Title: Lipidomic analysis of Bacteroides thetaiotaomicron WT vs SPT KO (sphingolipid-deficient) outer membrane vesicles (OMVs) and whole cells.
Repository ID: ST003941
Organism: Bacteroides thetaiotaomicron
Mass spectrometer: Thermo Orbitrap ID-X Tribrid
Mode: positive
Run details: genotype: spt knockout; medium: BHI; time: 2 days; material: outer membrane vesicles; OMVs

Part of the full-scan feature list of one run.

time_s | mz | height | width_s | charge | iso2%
24 | 308.218 | 1.0e5 | 3 | 1 | -
25 | 374.276 | 2.5e5 | 2 | 1 | -
25 | 303.214 | 1.2e5 | 2 | - | -
25 | 284.172 | 9.5e4 | 2 | - | -
25 | 320.218 | 8.2e4 | 2 | - | -
25 | 294.167 | 3.1e5 | 2 | 1 | -
25 | 285.203 | 2.1e5 | 2 | - | -
25 | 409.231 | 8.5e4 | 2 | - | -
25 | 360.199 | 7.3e4 | 2 | - | -
25 | 402.282 | 6.9e4 | 2 | - | -
25 | 357.250 | 3.1e5 | 2 | - | -
25 | 277.137 | 1.6e5 | 2 | - | -
25 | 288.143 | 1.4e5 | 2 | - | -
25 | 246.156 | 1.1e5 | 2 | - | -
25 | 276.167 | 9.4e4 | 2 | - | -
25 | 244.166 | 6.1e4 | 2 | - | -
26 | 369.250 | 1.5e5 | 2 | - | -
26 | 272.172 | 1.1e5 | 4 | - | -
26 | 268.163 | 6.1e4 | 3 | - | -
26 | 306.116 | 1.5e5 | 2 | - | -
26 | 271.152 | 1.4e5 | 2 | - | -
26 | 290.145 | 1.1e5 | 2 | - | -
26 | 302.938 | 9.2e4 | 1 | - | -
26 | 894.362 | 8.3e4 | 2 | - | -
26 | 288.922 | 4.8e4 | 1 | - | -
27 | 244.140 | 3.4e5 | 2 | - | -
27 | 285.167 | 1.5e5 | 2 | - | -
27 | 416.298 | 1.5e5 | 2 | - | -
27 | 329.193 | 1.1e5 | 5 | - | -
27 | 527.158 | 9.0e4 | 2 | - | -
27 | 352.223 | 5.4e4 | 2 | - | -
27 | 365.106 | 2.7e5 | 2 | - | -
27 | 331.209 | 1.2e5 | 4 | - | -
27 | 253.129 | 1.1e5 | 3 | - | -
27 | 242.150 | 9.8e4 | 2 | - | -
27 | 760.624 | 3.1e5 | 1 | - | -
27 | 779.484 | 3.1e5 | 1 | - | -
27 | 764.618 | 2.9e5 | 2 | - | -
27 | 757.666 | 2.8e5 | 2 | - | -
27 | 755.669 | 2.6e5 | 2 | - | -
27 | 759.663 | 2.3e5 | 2 | - | -
27 | 776.526 | 2.1e5 | 1 | - | -
27 | 251.114 | 2.0e5 | 2 | - | -
27 | 771.571 | 2.0e5 | 1 | - | -
27 | 768.538 | 1.9e5 | 1 | - | -
27 | 781.481 | 1.8e5 | 1 | - | -
27 | 763.583 | 1.8e5 | 1 | - | -
27 | 766.615 | 1.8e5 | 1 | - | -
27 | 758.627 | 1.8e5 | 2 | - | -
27 | 284.134 | 1.7e5 | 4 | - | -
27 | 773.493 | 1.7e5 | 1 | - | -
27 | 504.629 | 1.7e5 | 1 | - | -
27 | 840.401 | 1.7e5 | 1 | - | -
27 | 842.398 | 1.4e5 | 1 | - | -
27 | 788.506 | 1.3e5 | 1 | - | -
27 | 896.363 | 1.3e5 | 1 | - | -
27 | 902.354 | 1.3e5 | 1 | - | -
27 | 838.404 | 1.2e5 | 1 | - | -
27 | 388.712 | 1.2e5 | 1 | - | -
27 | 791.464 | 1.2e5 | 1 | - | -
27 | 783.551 | 1.2e5 | 1 | - | -
27 | 781.553 | 1.1e5 | 1 | - | -
27 | 1016.274 | 1.1e5 | 1 | - | -
27 | 795.458 | 1.1e5 | 1 | - | -
27 | 786.509 | 1.1e5 | 1 | - | -
27 | 790.503 | 1.0e5 | 1 | - | -
27 | 844.395 | 9.2e4 | 1 | - | -
27 | 778.523 | 8.6e4 | 1 | - | -
27 | 916.331 | 8.2e4 | 1 | - | -
27 | 1308.064 | 7.2e4 | 2 | - | -
27 | 790.431 | 6.6e4 | 1 | - | -
27 | 914.335 | 6.6e4 | 2 | - | -
27 | 976.287 | 5.7e4 | 1 | - | -
27 | 1312.058 | 5.1e4 | 2 | - | -
28 | 266.123 | 1.1e5 | 3 | - | -
28 | 274.151 | 6.8e4 | 2 | - | -
28 | 365.143 | 6.5e4 | 2 | - | -
28 | 304.161 | 5.7e4 | 2 | - | -
28 | 343.172 | 5.6e4 | 2 | - | -
28 | 411.217 | 1.7e5 | 2 | 2 | -
28 | 357.188 | 1.7e5 | 2 | - | -
28 | 274.187 | 1.6e5 | 2 | - | -
28 | 345.188 | 1.4e5 | 2 | 1 | -
28 | 244.079 | 1.2e5 | 3 | - | -
28 | 422.208 | 1.1e5 | 2 | 2 | -
28 | 324.166 | 8.5e4 | 1 | - | -
28 | 286.140 | 8.0e4 | 4 | - | -
28 | 632.265 | 7.8e4 | 2 | - | -
28 | 260.197 | 7.6e4 | 2 | - | -
28 | 313.174 | 6.7e4 | 2 | - | -
28 | 373.183 | 6.6e4 | 2 | - | -
28 | 343.161 | 6.4e4 | 3 | - | -
28 | 414.209 | 6.2e4 | 2 | - | -
28 | 301.151 | 5.7e4 | 2 | - | -
28 | 400.230 | 5.6e4 | 4 | - | -
28 | 289.206 | 5.6e4 | 2 | - | -
28 | 223.069 | 5.4e4 | 4 | - | -
28 | 625.342 | 5.1e4 | 1 | - | -
28 | 387.199 | 4.9e4 | 3 | - | -
29 | 258.181 | 2.7e5 | 2 | 1 | -
